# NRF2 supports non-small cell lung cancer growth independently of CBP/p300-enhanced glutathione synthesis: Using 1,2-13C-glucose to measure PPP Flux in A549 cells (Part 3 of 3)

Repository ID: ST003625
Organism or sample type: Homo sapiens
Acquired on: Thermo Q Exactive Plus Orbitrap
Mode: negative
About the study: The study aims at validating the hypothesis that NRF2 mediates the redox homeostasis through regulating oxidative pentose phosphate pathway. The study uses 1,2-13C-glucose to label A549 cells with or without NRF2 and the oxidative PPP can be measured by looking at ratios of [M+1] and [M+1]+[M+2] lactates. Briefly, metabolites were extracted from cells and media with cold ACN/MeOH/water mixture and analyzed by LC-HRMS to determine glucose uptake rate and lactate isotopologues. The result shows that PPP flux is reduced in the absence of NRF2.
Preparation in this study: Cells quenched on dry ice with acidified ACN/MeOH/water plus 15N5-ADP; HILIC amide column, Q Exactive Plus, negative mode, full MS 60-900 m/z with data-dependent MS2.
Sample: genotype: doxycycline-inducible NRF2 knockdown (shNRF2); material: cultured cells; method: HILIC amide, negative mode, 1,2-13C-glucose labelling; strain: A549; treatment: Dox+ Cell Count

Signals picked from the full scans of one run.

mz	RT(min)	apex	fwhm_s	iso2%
130.888	3.29	4.3e5	19	-
70.945	3.29	1.8e6	2	-
128.891	3.29	3.9e5	13	-
128.009	3.29	3.5e5	25	-
72.942	3.30	1.5e6	14	-
129.993	3.30	3.9e5	2	-
259.112	3.30	7.6e5	3	-
160.841	3.32	2.9e6	1	-
162.838	3.32	2.8e6	1	-
124.990	3.32	1.0e6	1	-
164.835	3.32	9.0e5	1	-
146.045	3.32	6.3e5	8	-
246.135	3.32	4.3e5	4	-
137.986	3.32	1.6e6	1	-
112.998	3.33	9.8e5	8	-
526.166	3.33	4.7e5	4	-
145.013	3.33	3.5e6	1	-
227.067	3.33	2.0e6	3	-
117.018	3.33	1.9e6	3	-
79.956	3.33	5.9e5	2	-
145.050	3.33	5.1e5	8	-
112.039	3.33	3.8e5	2	-
129.018	3.33	3.4e5	4	-
197.029	3.34	4.5e6	3	-
124.990	3.34	4.5e6	2	-
207.009	3.34	2.5e6	2	-
159.029	3.34	1.5e6	2	-
144.029	3.34	1.0e6	2	-
75.008	3.34	1.0e6	6	-
116.034	3.34	8.9e5	14	-
171.032	3.34	6.4e5	2	-
255.000	3.34	5.9e5	1	-
177.022	3.34	5.2e5	3	-
187.072	3.34	4.9e5	6	-
257.151	3.34	4.5e5	3	-
287.144	3.34	4.1e5	2	-
183.077	3.34	4.0e5	3	-
209.006	3.34	1.9e6	2	-
299.007	3.34	1.7e6	2	-
190.017	3.34	8.6e5	2	-
252.942	3.34	8.2e5	2	-
157.016	3.34	8.2e5	2	-
80.964	3.34	6.4e5	2	-
222.044	3.34	5.2e5	2	-
260.150	3.34	5.2e5	2	-
192.024	3.34	5.2e5	2	-
139.981	3.34	5.0e5	2	-
143.045	3.34	4.4e5	2	-
276.932	3.34	4.2e5	1	-
114.019	3.34	4.1e5	3	-
111.055	3.34	3.5e5	2	-
178.017	3.35	2.9e6	2	-
160.061	3.35	2.6e6	2	-
155.045	3.35	1.9e6	2	-
162.067	3.35	1.5e6	2	-
152.883	3.35	1.3e6	3	-
150.886	3.35	1.2e6	2	-
312.909	3.35	1.2e6	1	48
258.921	3.35	1.2e6	1	-
115.003	3.35	1.1e6	3	-
330.919	3.35	1.0e6	1	-
148.006	3.35	9.9e5	2	-
193.028	3.35	9.7e5	2	-
88.003	3.35	9.1e5	3	-
175.024	3.35	8.8e5	3	-
100.039	3.35	8.7e5	2	-
145.061	3.35	8.3e5	14	-
276.978	3.35	7.8e5	2	-
300.011	3.35	6.5e5	1	-
183.004	3.35	6.3e5	2	-
103.014	3.35	5.1e5	2	-
298.011	3.35	5.0e5	2	-
82.971	3.35	4.8e5	2	-
83.013	3.35	4.7e5	2	-
278.975	3.35	4.4e5	1	-
154.880	3.35	4.4e5	2	-
332.916	3.35	4.3e5	1	-
341.054	3.35	3.5e5	2	-
150.997	3.35	3.4e5	1	-
172.024	3.35	3.4e5	3	-
225.010	3.35	3.4e5	2	-
234.931	3.35	3.3e5	2	-
96.968	3.35	3.9e6	2	-
132.867	3.35	3.7e6	3	-
172.957	3.35	2.8e6	2	-
304.946	3.35	2.6e6	1	-
226.968	3.35	2.1e6	1	-
306.953	3.35	1.5e6	1	-
232.924	3.35	1.2e6	1	-
228.975	3.35	1.1e6	1	-
236.929	3.35	1.0e6	1	-
80.974	3.35	9.8e5	4	-
364.913	3.35	9.0e5	1	-
174.946	3.35	9.0e5	2	-
116.983	3.35	7.8e5	2	-
154.946	3.35	7.6e5	2	-
143.009	3.35	7.4e5	2	-
203.056	3.35	6.9e5	3	-
250.981	3.35	5.9e5	2	-
100.003	3.35	5.8e5	2	-
272.982	3.35	5.2e5	1	-
220.971	3.35	5.0e5	2	-
136.060	3.35	4.6e5	2	-
185.045	3.35	4.2e5	2	-
255.035	3.35	4.1e5	1	-
212.839	3.35	3.5e5	2	-
217.071	3.35	3.3e5	3	-
200.092	3.36	4.4e6	1	-
223.019	3.36	4.2e6	2	-
300.996	3.36	4.2e6	1	-
134.046	3.36	3.8e6	4	-
298.990	3.36	3.6e6	1	-
221.012	3.36	3.4e6	3	4
188.968	3.36	1.8e6	1	-
286.912	3.36	1.7e6	1	-
268.801	3.36	1.6e6	2	-
209.934	3.36	1.4e6	1	-
256.040	3.36	1.4e6	2	13
303.013	3.36	1.3e6	1	-
512.334	3.36	1.2e6	1	-
303.003	3.36	1.1e6	1	-
225.026	3.36	1.1e6	1	-
161.059	3.36	1.1e6	1	-
224.067	3.36	1.1e6	3	-
270.976	3.36	9.5e5	2	-
288.909	3.36	9.4e5	2	-
371.105	3.36	8.8e5	2	-
190.965	3.36	7.9e5	1	-
266.804	3.36	7.4e5	3	-
292.055	3.36	6.6e5	1	-
275.036	3.36	6.6e5	2	-
188.041	3.36	6.0e5	3	-
305.010	3.36	5.7e5	1	-
132.945	3.36	5.6e5	2	-
373.235	3.36	5.5e5	3	-
243.135	3.36	5.4e5	2	-
212.928	3.36	5.4e5	1	-
99.956	3.36	5.1e5	1	-
294.062	3.36	4.3e5	2	-
269.055	3.36	4.2e5	2	-
216.088	3.36	4.0e5	1	-
321.024	3.36	3.7e5	2	-
171.065	3.36	3.6e5	3	-
256.059	3.36	3.6e5	2	-
88.039	3.36	4.2e6	2	-
202.108	3.36	4.2e6	1	-
322.077	3.36	3.4e6	1	-
123.901	3.36	3.1e6	2	-
146.081	3.36	3.1e6	1	-
258.056	3.36	2.8e6	2	15
293.051	3.36	2.2e6	2	-
295.058	3.36	1.5e6	2	-
276.062	3.36	1.5e6	1	-
125.899	3.36	1.3e6	2	-
316.121	3.36	1.2e6	1	-
321.081	3.36	1.1e6	1	-
294.032	3.36	9.3e5	1	-
82.953	3.36	8.6e5	3	-
270.798	3.36	8.3e5	3	-
219.101	3.36	7.8e5	1	-
244.100	3.36	7.7e5	1	-
318.128	3.36	6.5e5	1	-
296.061	3.36	6.1e5	2	-
112.014	3.36	6.1e5	20	-
286.051	3.36	4.9e5	1	-
297.032	3.36	4.1e5	3	-
326.760	3.36	4.0e5	2	-
153.868	3.36	3.7e5	2	-
84.950	3.36	3.6e5	3	-
135.894	3.37	1.3e6	3	-
169.833	3.37	1.2e6	2	-
167.836	3.37	1.2e6	1	-
281.099	3.37	7.1e5	1	-
171.831	3.37	6.7e5	2	-
197.807	3.37	6.4e5	1	-
104.953	3.37	6.3e5	5	-
135.970	3.37	6.1e5	5	-
116.971	3.37	6.0e5	4	-
348.870	3.37	4.2e5	3	-
328.757	3.37	3.5e5	2	-
191.055	3.37	2.6e6	6	-
188.052	3.37	2.4e6	6	27
114.935	3.37	2.3e6	1	-
102.956	3.37	1.8e6	8	-
60.016	3.37	1.7e6	5	-
61.017	3.37	6.9e5	5	-
255.233	3.37	6.1e5	5	-
273.067	3.37	4.7e5	2	-
195.810	3.37	4.3e5	1	-
61.987	3.37	2.5e6	3	-
186.045	3.37	1.8e6	6	-
116.927	3.37	7.7e5	3	-
140.985	3.37	5.9e5	5	-
283.264	3.37	4.9e5	5	-
129.055	3.37	4.6e5	10	-
141.016	3.38	1.1e6	4	-
116.933	3.38	1.0e6	5	-
100.932	3.38	5.2e5	4	-
117.026	3.38	3.5e5	3	-
127.000	3.38	4.3e6	6	-
